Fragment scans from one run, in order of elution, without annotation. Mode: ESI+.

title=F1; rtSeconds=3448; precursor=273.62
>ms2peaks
98.883/48.15
180.069/37.93
196.112/100.00
196.871/41.27
255.172/56.05

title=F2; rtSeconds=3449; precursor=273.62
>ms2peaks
149.139/18.49
199.154/17.86
214.050/15.48
226.135/15.71
229.270/15.28
232.063/32.18
239.216/32.96
255.242/49.88
256.274/52.49
257.136/100.00

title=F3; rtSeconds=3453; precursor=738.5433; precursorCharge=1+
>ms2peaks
91.054/12.54
95.085/11.52
119.086/18.49
121.101/11.11
129.055/14.28
133.101/14.36
203.180/22.09
280.300/30.88
361.274/100.00
378.277/43.12

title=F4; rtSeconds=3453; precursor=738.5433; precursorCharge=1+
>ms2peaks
269.204/1.05
280.333/2.08
361.279/27.51
364.283/1.08
378.274/100.00
379.026/2.44
484.278/1.07
597.611/2.64
720.593/14.89

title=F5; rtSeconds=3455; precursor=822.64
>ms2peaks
184.036/100.00
185.010/4.25
186.052/1.65
508.458/1.93
639.606/10.00
679.696/1.89
680.748/3.23
681.639/25.56
763.562/46.61

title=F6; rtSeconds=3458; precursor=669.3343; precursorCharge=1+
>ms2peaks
151.152/1.75
277.339/12.01
295.257/100.00
295.931/2.24
339.954/35.47
433.529/1.64
613.525/8.54
650.706/8.34
651.724/37.30
652.360/82.62

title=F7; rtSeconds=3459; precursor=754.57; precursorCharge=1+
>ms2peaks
267.324/4.07
364.324/81.30
365.304/100.00
366.277/45.36
389.356/23.32
390.354/49.98
391.319/42.94
392.308/5.37
613.588/26.44
736.651/35.64

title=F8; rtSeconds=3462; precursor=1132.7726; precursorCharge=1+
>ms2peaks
610.689/4.68
628.590/63.23
646.720/11.09
720.745/7.29
721.696/6.04
790.590/11.92
808.720/7.15
952.714/18.48
970.756/16.30
1114.750/100.00

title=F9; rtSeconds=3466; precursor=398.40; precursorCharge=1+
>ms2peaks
338.379/100.00
367.357/1.82

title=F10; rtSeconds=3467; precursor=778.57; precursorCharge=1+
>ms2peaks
385.322/5.96
386.329/9.77
387.360/5.57
389.470/44.48
390.327/100.00
392.335/22.92
393.313/26.90
394.309/9.74
637.564/20.31
760.652/22.85

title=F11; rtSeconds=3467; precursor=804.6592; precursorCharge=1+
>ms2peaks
95.086/2.18
98.984/2.74
109.101/2.19
125.000/8.07
127.004/1.78
146.982/1.67
184.074/100.00
185.077/35.55
186.078/31.69
187.082/7.15

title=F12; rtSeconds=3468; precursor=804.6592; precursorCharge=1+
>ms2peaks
184.078/10.33
185.048/3.84
444.437/4.99
605.653/5.80
619.653/100.00
663.637/43.63
745.632/9.00
746.691/14.38
761.563/4.74
786.751/7.94

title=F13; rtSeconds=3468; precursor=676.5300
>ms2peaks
285.275/1.24
313.307/22.66
364.285/100.00
364.914/2.23
392.302/8.70
658.594/16.56

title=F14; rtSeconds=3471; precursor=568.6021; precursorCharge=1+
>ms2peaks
296.332/13.73
297.335/1.51
298.311/1.16
300.327/1.82
312.327/12.65
532.582/1.55
549.580/1.15
550.594/12.71
551.597/1.14
568.603/100.00

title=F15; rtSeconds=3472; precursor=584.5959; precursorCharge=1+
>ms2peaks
296.332/50.68
454.462/22.89
468.478/30.25
482.494/28.66
496.510/26.17
510.526/24.45
524.541/19.63
538.557/14.82
566.589/25.71
584.599/100.00

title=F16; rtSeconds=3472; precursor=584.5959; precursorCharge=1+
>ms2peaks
296.316/40.75
408.486/11.16
454.436/17.37
468.493/21.13
482.531/21.34
496.540/21.57
510.549/19.27
524.570/15.54
538.549/11.69
566.622/100.00

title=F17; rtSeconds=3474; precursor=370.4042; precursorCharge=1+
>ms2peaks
352.383/100.00
353.360/9.56

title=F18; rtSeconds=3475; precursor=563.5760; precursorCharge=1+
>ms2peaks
123.074/25.49
125.096/27.34
137.089/27.44
151.117/49.46
165.129/26.66
179.154/22.83
193.173/46.31
527.505/54.05
545.544/100.00
546.486/33.18

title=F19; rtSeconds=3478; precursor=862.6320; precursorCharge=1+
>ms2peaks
184.053/100.00
464.357/2.19
490.416/3.84
677.606/5.55
678.575/2.96
679.663/5.61
802.655/10.72
803.596/24.12
844.781/3.54
845.802/2.16

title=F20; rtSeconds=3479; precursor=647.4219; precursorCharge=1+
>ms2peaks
423.173/4.38
479.235/31.37
535.297/68.60
591.361/100.00
647.423/81.40

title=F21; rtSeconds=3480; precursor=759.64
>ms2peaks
184.102/93.31
292.289/1.79
294.293/4.82
605.599/2.19
617.677/7.81
618.622/100.00
635.605/1.55
700.553/1.01
741.722/15.19

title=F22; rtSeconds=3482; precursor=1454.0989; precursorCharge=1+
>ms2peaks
184.074/100.00
266.285/9.77
279.267/12.87
313.275/27.05
314.277/8.06
339.290/38.48
340.293/13.22
364.264/19.03
389.306/73.00
390.308/42.50

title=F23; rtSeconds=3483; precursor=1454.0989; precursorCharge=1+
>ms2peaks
364.221/38.21
365.281/9.92
389.332/19.93
390.283/18.59
611.537/10.74
702.582/29.96
703.621/24.88
752.606/100.00
753.618/79.79
925.937/14.32

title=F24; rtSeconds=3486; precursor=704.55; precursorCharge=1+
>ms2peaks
311.297/24.94
340.297/25.59
364.275/73.34
365.298/100.00
366.276/47.00
390.318/41.60
391.301/62.50
392.292/42.11
563.553/76.71
686.616/51.46

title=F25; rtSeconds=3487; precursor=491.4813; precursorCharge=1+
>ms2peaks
95.085/57.96
109.101/96.19
111.117/31.57
113.060/100.00
123.081/33.01
123.117/85.40
137.096/37.40
137.133/72.80
151.148/61.13
155.107/37.38

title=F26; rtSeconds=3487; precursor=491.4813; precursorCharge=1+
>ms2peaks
267.282/18.98
281.287/18.84
309.324/20.04
323.328/23.58
351.400/19.02
365.379/20.25
393.423/19.87
407.451/20.37
473.545/100.00
474.481/23.07

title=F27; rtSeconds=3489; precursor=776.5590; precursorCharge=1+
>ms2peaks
294.361/2.48
385.302/33.33
392.342/100.00
508.339/1.67
635.630/4.78
758.669/13.75

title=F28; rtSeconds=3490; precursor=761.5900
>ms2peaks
184.083/100.00
185.078/17.27
186.141/1.23
292.303/12.61
293.303/7.14
294.362/3.09
637.719/1.60
702.604/1.01
743.774/2.78

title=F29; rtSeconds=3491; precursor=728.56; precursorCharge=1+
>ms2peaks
292.301/1.25
339.288/22.16
364.310/4.45
365.266/4.73
366.270/1.95
390.262/100.00
587.532/9.30
710.583/13.57

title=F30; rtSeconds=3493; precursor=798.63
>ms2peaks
184.016/100.00
185.050/16.06
186.066/3.24
414.352/1.81
657.576/5.98
675.595/2.22
738.517/1.06
755.565/26.07

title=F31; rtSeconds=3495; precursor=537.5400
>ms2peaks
253.265/1.71
254.249/9.79
271.275/2.50
281.296/20.15
282.280/100.00
299.306/25.63
309.327/2.08
310.311/9.90
327.338/2.39
481.283/1.86

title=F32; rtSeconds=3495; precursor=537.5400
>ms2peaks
253.276/8.60
271.294/3.17
281.313/100.00
282.268/18.32
299.293/32.57
309.345/10.22
310.334/1.82
327.325/3.50
481.315/4.43
519.676/20.86

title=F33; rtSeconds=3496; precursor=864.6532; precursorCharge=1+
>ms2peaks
184.065/100.00
255.243/25.95
283.279/26.93
311.327/34.74
522.433/1.59
582.524/1.39
600.444/1.77
679.720/10.23
747.822/2.31
846.947/2.20

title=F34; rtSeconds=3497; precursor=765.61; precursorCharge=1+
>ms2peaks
125.000/3.12
184.074/100.00
185.077/33.15
186.078/24.13
187.081/2.78

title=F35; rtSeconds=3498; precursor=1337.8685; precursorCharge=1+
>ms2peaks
630.695/14.03
648.444/12.19
770.706/15.97
772.001/20.43
772.759/100.00
798.680/14.75
954.794/10.64
1116.846/21.35
1134.880/8.17
1320.412/13.90

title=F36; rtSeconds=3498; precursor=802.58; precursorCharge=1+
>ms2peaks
93.070/1.07
119.086/1.07
125.000/2.85
184.074/100.00
185.077/17.44
186.078/4.99
198.090/3.09
320.332/1.92
385.275/11.19
418.309/3.24

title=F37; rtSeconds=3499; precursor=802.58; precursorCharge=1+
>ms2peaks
184.059/19.06
185.049/3.41
320.381/1.87
385.261/26.98
418.320/100.00
661.619/3.19
742.585/1.65
758.600/3.46
759.585/1.86
784.641/14.26

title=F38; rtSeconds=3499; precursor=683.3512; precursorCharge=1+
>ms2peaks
291.256/15.52
309.264/100.00
314.261/4.41
339.981/27.73
370.384/5.88
536.628/3.22
626.527/2.48
627.493/19.56
664.920/11.65
666.162/98.83

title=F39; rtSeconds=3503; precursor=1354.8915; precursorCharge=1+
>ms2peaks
566.703/13.43
567.747/5.31
786.929/1.43
788.726/100.00
789.736/61.67

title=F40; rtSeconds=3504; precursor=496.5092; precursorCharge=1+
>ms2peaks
123.156/7.06
167.140/8.25
184.064/2.00
191.210/2.72
440.291/2.72
443.540/11.36
461.503/100.00
466.697/1.60
478.539/19.27
479.532/44.56

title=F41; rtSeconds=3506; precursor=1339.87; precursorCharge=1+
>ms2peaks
631.907/19.48
772.813/67.68
773.719/60.01
774.830/16.03
788.823/100.00
955.907/21.72
956.991/12.05
1119.057/35.96
1177.861/15.44
1321.950/34.74

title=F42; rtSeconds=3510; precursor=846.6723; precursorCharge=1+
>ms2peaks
184.052/35.82
562.387/2.03
659.716/2.31
661.750/29.76
705.626/100.00
786.786/3.14
787.631/10.57
788.756/35.47
828.785/4.25
829.891/2.27

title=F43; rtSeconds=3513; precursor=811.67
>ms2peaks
184.079/100.00
627.557/6.26
628.617/5.04
751.564/46.00
752.553/32.62
753.699/4.16
793.767/18.88

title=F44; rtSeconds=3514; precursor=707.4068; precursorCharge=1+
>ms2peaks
184.153/9.05
322.006/32.13
333.353/28.44
350.393/3.27
351.417/100.00
565.631/2.85
566.695/5.51
651.605/3.67
688.782/4.33
690.319/56.35

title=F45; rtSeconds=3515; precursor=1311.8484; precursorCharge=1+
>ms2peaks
566.665/9.67
744.676/4.28
746.635/90.97
772.778/18.05
788.723/100.00
928.828/8.28
971.644/4.47
1090.972/5.33
1109.018/4.80
1293.973/13.28

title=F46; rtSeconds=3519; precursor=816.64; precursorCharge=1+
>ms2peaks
184.047/100.00
185.079/27.61
186.083/12.43
551.427/1.26
552.576/1.38
631.734/2.86
675.703/4.07
757.639/3.04
773.597/5.89

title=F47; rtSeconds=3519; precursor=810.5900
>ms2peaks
125.000/1.70
146.982/55.76
184.074/100.00
185.077/2.50
440.483/15.43
467.252/2.34
605.551/30.32
627.533/77.59
751.526/56.54
810.600/38.45

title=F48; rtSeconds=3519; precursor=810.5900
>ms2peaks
184.077/9.57
440.527/10.46
441.510/2.90
605.618/1.37
627.622/18.66
669.658/1.25
751.600/100.00
752.582/3.39

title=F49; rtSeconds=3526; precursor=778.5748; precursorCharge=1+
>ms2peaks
361.337/8.25
364.311/8.08
387.354/40.38
389.415/2.92
390.382/6.59
392.332/100.00
415.375/3.85
418.335/39.18
637.627/11.11
760.672/20.83

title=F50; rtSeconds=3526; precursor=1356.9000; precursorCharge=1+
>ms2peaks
566.768/3.56
567.719/5.00
568.786/7.53
569.731/2.01
772.810/1.76
773.717/1.16
788.753/100.00
789.756/90.67
790.746/30.03
791.735/9.33

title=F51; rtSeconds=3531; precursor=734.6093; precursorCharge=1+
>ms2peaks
184.076/100.00
294.343/43.75
295.031/1.33
448.322/2.62
593.672/1.17
610.660/1.88
691.636/1.59
716.855/1.00

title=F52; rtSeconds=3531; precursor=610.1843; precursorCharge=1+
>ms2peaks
149.045/15.00
221.085/30.22
239.096/11.07
267.000/9.00
281.052/18.10
285.010/23.91
299.062/15.73
355.071/100.00
400.986/14.65
415.038/10.47

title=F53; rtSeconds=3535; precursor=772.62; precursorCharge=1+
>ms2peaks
184.090/36.72
629.712/7.49
630.810/20.50
631.658/100.00

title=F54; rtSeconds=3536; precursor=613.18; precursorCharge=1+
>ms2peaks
149.045/31.30
221.085/24.79
264.269/100.00
285.010/25.68
286.010/26.12
287.007/30.76
356.071/31.84
357.069/33.35
358.069/36.06
403.983/20.12

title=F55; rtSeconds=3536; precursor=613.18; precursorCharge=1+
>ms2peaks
264.289/17.85
283.058/5.33
355.095/43.99
356.118/73.29
357.094/100.00
358.049/78.22
373.094/5.70
556.430/5.09
580.120/10.16
595.550/6.64

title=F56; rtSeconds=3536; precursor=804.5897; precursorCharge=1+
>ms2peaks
93.070/10.98
95.085/12.45
119.086/11.51
184.074/18.96
320.332/14.87
387.290/100.00
389.306/14.06
390.277/11.68
415.321/31.03
418.309/22.39

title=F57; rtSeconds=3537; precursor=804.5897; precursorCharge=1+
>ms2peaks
387.350/33.86
390.357/46.14
415.407/18.12
416.382/12.71
418.357/100.00
419.089/3.10
444.369/11.10
619.672/7.66
663.672/14.38
786.722/23.16

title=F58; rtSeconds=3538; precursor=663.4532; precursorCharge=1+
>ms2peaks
439.204/14.10
495.267/100.00
551.330/76.61
607.393/23.39
663.455/2.18

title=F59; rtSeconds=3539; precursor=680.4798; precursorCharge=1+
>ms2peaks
435.520/2.97
567.483/2.41
568.647/1.64
623.497/9.30
624.505/30.49
627.069/1.80
632.983/1.82
645.651/4.00
663.444/100.00
664.139/1.58

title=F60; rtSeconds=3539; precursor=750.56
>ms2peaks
361.384/20.00
364.271/47.19
387.257/23.79
390.283/75.00
607.621/39.77
608.615/43.92
609.614/100.00
663.605/26.86
707.567/30.37
732.667/26.29

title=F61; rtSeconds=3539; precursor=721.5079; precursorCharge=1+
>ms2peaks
95.085/2.11
184.074/100.00
185.077/18.32
186.078/5.78
280.298/2.56
495.260/2.69
551.327/4.38
580.552/2.69
581.541/17.13
607.385/2.17

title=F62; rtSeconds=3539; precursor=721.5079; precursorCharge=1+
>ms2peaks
184.060/74.51
185.028/16.46
451.349/4.64
579.635/10.89
580.594/59.38
581.571/100.00
663.505/36.18
703.714/4.78
704.749/4.14
705.548/5.29

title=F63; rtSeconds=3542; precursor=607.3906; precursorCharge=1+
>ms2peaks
383.141/5.99
439.204/36.55
495.267/100.00
551.330/16.49

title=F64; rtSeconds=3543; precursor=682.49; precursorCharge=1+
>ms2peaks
183.165/5.24
213.227/5.21
383.388/7.94
549.596/16.59
608.515/5.18
622.782/7.42
626.547/17.41
646.675/7.38
664.740/34.47
665.654/100.00

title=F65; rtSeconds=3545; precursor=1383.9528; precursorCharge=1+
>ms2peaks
788.664/15.75
789.778/11.90
815.575/12.00
816.708/9.34
817.923/10.49
966.835/9.56
1020.984/100.00
1182.785/36.57
1299.354/7.29
1331.024/8.35

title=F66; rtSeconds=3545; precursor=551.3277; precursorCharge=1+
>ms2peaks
327.079/4.21
383.142/29.44
384.145/2.95
439.204/81.64
440.208/10.66
495.267/100.00
496.270/15.11
551.331/3.64

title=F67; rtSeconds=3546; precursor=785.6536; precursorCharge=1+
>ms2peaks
184.067/100.00
184.958/1.15
643.593/1.26
644.603/11.39
767.725/17.05

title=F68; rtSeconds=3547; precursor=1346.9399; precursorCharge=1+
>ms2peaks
290.319/6.41
638.715/19.03
639.754/33.98
656.696/24.68
657.675/46.83
819.955/9.69
980.755/17.10
981.821/50.93
1143.034/14.05
1143.863/100.00

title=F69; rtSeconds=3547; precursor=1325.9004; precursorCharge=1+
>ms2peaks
327.056/12.88
383.123/8.38
439.209/10.23
495.265/89.01
502.515/6.18
551.329/100.00
607.394/51.07
972.775/5.77
1212.864/5.60
1258.246/5.71

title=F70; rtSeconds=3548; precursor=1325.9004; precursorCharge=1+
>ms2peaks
327.071/1.81
383.245/2.13
439.194/7.56
495.289/27.64
551.335/23.73
607.403/34.45
663.464/100.00

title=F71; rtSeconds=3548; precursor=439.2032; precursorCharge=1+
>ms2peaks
327.079/100.00
328.083/11.18
383.142/97.95
384.145/14.17
439.205/37.35

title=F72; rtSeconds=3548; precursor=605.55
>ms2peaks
95.085/12.04
97.101/7.15
109.101/9.27
111.117/4.87
121.101/4.64
123.117/5.42
135.117/5.49
265.253/11.74
267.269/5.30
605.551/100.00

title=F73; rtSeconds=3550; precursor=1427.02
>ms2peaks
680.689/27.76
761.627/27.08
764.531/34.38
788.961/100.00
789.826/38.33
791.642/36.72
812.076/15.23
1269.234/15.25
1304.985/25.81
1392.264/15.16

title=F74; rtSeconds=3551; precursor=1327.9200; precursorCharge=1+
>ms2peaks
495.276/17.68
496.273/29.66
551.403/15.72
552.344/23.60
607.385/24.12
608.398/34.99
609.474/12.50
663.474/58.84
664.494/100.00
665.524/51.42

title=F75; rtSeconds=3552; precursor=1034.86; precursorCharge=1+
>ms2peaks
353.408/3.13
370.450/87.99
371.449/100.00
372.441/31.47

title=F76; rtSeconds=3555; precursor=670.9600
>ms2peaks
285.330/44.34
313.362/62.56
397.443/31.58
425.452/31.06
523.605/89.76
613.681/32.35
614.542/70.48
652.704/69.02
653.633/100.00
654.421/19.40

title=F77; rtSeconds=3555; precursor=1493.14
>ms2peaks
605.556/100.00
606.565/86.47
607.277/2.93
745.254/1.16
746.539/59.33
747.661/53.96

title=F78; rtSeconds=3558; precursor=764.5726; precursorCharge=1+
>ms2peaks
184.043/100.00
185.175/21.69
186.113/12.22
378.390/4.36
404.411/25.42
579.613/77.64
623.609/5.25
663.279/12.32
746.599/10.89
747.547/6.33

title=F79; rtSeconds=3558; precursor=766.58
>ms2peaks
95.085/3.55
102.128/19.84
103.131/4.58
121.101/3.38
184.074/11.22
280.301/5.05
361.274/17.93
378.277/17.03
389.306/100.00
406.309/5.69

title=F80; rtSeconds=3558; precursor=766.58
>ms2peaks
280.341/3.58
361.292/10.57
364.288/3.34
378.315/100.00
379.008/3.78
389.340/45.24
404.372/4.80
406.352/38.82
625.618/6.48
748.712/22.24

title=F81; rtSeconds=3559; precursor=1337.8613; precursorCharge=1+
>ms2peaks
648.648/54.15
687.737/43.41
772.722/44.70
798.955/41.94
954.915/58.74
969.871/30.84
972.209/42.77
973.049/38.68
1117.057/100.00
1134.785/61.39

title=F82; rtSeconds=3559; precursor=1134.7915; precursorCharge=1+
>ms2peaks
264.193/2.47
612.675/3.28
630.629/64.06
631.376/1.29
648.659/8.22
792.730/9.45
810.650/3.61
954.743/17.69
972.689/11.25
1116.794/100.00

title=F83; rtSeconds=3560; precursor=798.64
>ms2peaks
184.064/100.00
185.017/3.46
482.399/1.42
557.554/1.06
655.702/7.18
656.688/33.23
657.654/83.11

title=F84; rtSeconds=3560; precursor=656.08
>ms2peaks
145.095/16.00
203.254/32.18
215.255/26.72
297.372/22.75
341.390/59.89
367.445/40.14
371.359/72.54
599.620/30.14
637.713/100.00
638.681/41.86

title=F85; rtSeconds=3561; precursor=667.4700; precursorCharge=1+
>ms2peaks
442.212/13.38
496.274/9.23
497.273/47.66
498.275/100.00
499.279/83.30
553.335/17.13
554.339/60.84
555.341/87.84
610.399/14.67
611.405/32.57

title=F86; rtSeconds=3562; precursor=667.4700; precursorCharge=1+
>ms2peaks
553.506/3.26
554.444/8.58
555.453/11.12
607.846/1.07
609.628/5.51
610.523/41.24
611.487/100.00

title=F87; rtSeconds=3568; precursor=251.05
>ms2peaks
110.996/20.47
123.116/22.51
135.164/8.66
179.130/11.12
205.174/41.41
222.109/16.91
232.168/8.36
233.253/100.00
241.060/14.42
251.052/50.63

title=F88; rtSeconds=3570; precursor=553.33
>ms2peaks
384.143/1.25
385.147/1.36
439.204/1.64
440.207/11.65
441.210/19.19
495.267/1.53
496.270/32.08
497.273/100.00
553.336/25.49

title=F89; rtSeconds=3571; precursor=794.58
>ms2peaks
120.966/5.07
132.138/8.76
164.009/14.51
184.074/100.00
264.269/5.77
390.309/4.27
631.566/8.89
653.548/37.35
751.525/7.82
794.568/4.53

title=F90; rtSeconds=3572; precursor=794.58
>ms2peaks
184.061/13.22
404.352/5.76
405.412/6.23
406.449/4.05
609.768/3.79
613.729/7.29
631.815/3.42
653.661/100.00
751.659/27.34
776.777/4.32

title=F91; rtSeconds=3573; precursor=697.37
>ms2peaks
151.148/1.03
209.245/1.54
223.198/1.04
305.329/22.50
323.327/100.00
324.090/3.85
339.991/27.61
679.331/11.94
680.361/50.78

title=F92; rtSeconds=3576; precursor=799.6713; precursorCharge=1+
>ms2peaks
184.038/100.00
185.067/10.98
659.616/1.94
677.649/1.26
757.560/8.40
781.708/6.86
782.715/10.90

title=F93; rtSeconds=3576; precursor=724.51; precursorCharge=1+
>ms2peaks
311.388/34.30
361.351/37.06
364.294/100.00
583.647/10.38
663.602/15.03
664.546/9.89
665.606/36.01
667.615/7.18
681.553/6.92
706.583/26.95

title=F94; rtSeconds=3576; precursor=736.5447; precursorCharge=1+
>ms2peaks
184.074/77.34
185.077/17.32
186.078/7.29
227.201/15.92
228.204/11.05
266.284/100.00
294.316/25.44
495.267/5.62
551.327/12.15
607.396/6.00

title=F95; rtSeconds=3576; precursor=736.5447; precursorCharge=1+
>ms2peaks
184.046/43.43
227.220/23.57
228.201/17.10
266.276/72.07
294.361/27.39
551.576/13.92
595.717/16.13
607.624/8.38
663.532/100.00
719.718/10.44

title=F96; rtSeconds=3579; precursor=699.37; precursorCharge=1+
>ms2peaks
207.112/2.45
266.825/1.71
305.353/9.35
323.361/47.29
324.373/24.51
340.071/12.89
341.088/10.83
341.999/13.71
680.844/3.00
682.310/100.00

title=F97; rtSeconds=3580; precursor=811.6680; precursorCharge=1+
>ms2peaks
184.072/100.00
627.599/1.53
628.613/1.48
669.650/3.07
670.657/14.11
734.710/1.64
751.607/10.21
752.611/7.12
793.730/20.29

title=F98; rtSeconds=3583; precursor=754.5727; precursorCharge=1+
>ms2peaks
266.331/4.76
364.328/100.00
365.420/1.17
391.405/47.56
392.344/27.39
514.448/1.88
613.608/6.80
736.662/19.32

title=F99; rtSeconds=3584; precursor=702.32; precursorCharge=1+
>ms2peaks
309.234/4.18
339.307/27.98
364.381/100.00
390.298/50.10
392.391/17.05
641.690/4.33
645.851/4.92
683.990/20.80
684.704/35.45
685.580/9.34

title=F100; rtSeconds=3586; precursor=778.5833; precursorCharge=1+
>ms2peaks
184.071/2.56
294.299/3.18
387.299/37.48
392.293/100.00
392.913/2.72
418.311/2.03
420.396/1.79
637.577/4.19
734.664/1.84
760.593/15.31

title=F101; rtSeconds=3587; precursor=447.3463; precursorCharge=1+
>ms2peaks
99.132/20.75
141.128/85.79
149.063/7.29
289.145/100.00
307.195/39.82
429.526/2.69

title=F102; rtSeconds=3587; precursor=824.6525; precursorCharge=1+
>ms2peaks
184.064/100.00
185.029/2.69
455.559/6.54
639.623/1.27
641.629/2.23
681.798/1.59
682.710/2.43
683.720/18.51
765.706/4.44
807.424/1.90

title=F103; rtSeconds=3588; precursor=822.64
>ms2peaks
184.069/44.17
554.377/1.19
681.675/100.00
762.749/6.83
763.717/11.45

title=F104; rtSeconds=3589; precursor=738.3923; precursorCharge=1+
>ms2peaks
184.073/8.84
226.795/7.31
266.285/100.00
267.288/88.82
294.316/23.97
295.319/19.93
311.295/24.71
329.960/6.81
637.277/6.96
695.487/7.23

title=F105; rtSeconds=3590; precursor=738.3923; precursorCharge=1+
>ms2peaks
294.334/39.19
295.296/35.97
311.233/99.65
361.405/36.46
378.408/94.96
482.490/50.80
551.601/34.34
664.801/26.57
695.717/61.16
720.721/100.00

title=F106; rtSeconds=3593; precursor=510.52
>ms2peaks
283.265/2.15
325.258/2.68
326.271/4.08
339.318/3.56
353.349/2.25
367.318/4.32
454.422/2.59
475.502/8.53
492.494/31.20
493.484/100.00

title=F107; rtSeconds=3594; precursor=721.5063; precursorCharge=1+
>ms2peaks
184.098/100.00
185.173/8.72
492.434/1.72
579.804/4.02
580.685/15.73
589.705/2.86
663.656/2.22
684.675/2.12
703.874/14.70
704.830/14.15

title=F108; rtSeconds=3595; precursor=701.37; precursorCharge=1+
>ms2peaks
324.343/70.80
340.136/9.21
342.015/19.74
342.944/11.23
344.087/7.97
641.772/25.98
645.525/30.32
682.747/21.42
683.858/100.00
684.532/68.55

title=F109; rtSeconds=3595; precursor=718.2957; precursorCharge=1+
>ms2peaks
184.082/49.71
365.297/4.14
378.360/10.65
379.339/9.39
380.334/3.96
392.324/4.97
393.364/4.59
577.601/100.00
699.720/15.31
700.780/16.63

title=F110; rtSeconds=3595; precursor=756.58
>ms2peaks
95.085/5.71
184.074/8.44
363.290/11.76
364.290/21.13
365.270/17.46
366.268/8.03
391.322/49.46
392.325/100.00
393.328/74.66
615.573/20.98

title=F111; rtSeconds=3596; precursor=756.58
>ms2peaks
364.338/69.82
365.298/82.42
366.283/39.18
391.406/21.26
392.385/52.69
393.346/44.90
394.298/9.63
615.648/100.00
737.686/8.37
738.668/32.71

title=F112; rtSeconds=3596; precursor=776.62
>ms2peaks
184.055/100.00
185.023/2.75
385.310/3.97
390.268/3.52
392.274/10.50
591.579/19.12
635.590/13.92
653.604/3.39
733.549/61.08
758.704/4.37

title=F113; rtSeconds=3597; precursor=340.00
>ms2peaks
91.008/6.88
104.016/8.08
105.024/5.21
121.019/9.78
130.992/80.53
196.984/21.79
218.985/9.45
230.022/6.34
263.012/7.20
276.043/100.00

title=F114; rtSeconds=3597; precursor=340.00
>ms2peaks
104.045/12.46
121.151/10.17
135.104/11.43
149.162/7.98
219.045/17.03
247.303/28.12
263.045/23.83
265.270/34.81
276.040/100.00
322.310/28.54

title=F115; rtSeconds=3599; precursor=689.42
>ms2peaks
95.085/3.69
97.101/2.78
109.101/3.82
184.074/5.31
521.317/9.66
576.367/3.28
577.380/50.39
632.429/2.65
633.443/100.00
653.632/2.59

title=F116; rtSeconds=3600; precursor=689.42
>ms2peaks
577.375/12.77
629.643/2.41
631.611/2.53
632.741/9.37
633.510/100.00
634.490/1.70
653.633/3.22
670.611/4.37
671.677/20.42
672.595/3.09

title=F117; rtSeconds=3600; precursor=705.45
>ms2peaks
92.951/5.33
138.050/3.95
168.084/3.50
184.074/100.00
185.078/14.07
323.039/3.56
323.061/4.18
445.216/4.12
471.664/4.28
705.458/7.17

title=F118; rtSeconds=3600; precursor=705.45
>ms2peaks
184.012/48.19
392.228/40.21
393.241/32.23
564.664/34.03
647.655/13.88
649.627/12.66
669.742/21.14
686.779/38.53
687.688/100.00
688.579/16.03

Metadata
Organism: Homo sapiens
Mass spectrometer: LTQ Orbitrap Velos
Study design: Primary human microvascular endothelial cells were infected with icMERS-CoV or mock-treated, and lipids were profiled over a 0 to 48 h time course. The design compares infected cells with time-matched mock controls to capture the host lipidome response.
Extract: MPLEx chloroform phase (lipids)
Method: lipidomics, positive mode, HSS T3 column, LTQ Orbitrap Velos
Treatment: mock infection
Material: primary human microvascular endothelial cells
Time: 36 h
Dataset: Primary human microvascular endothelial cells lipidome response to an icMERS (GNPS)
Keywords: omics, lipidomics, MERS-CoV
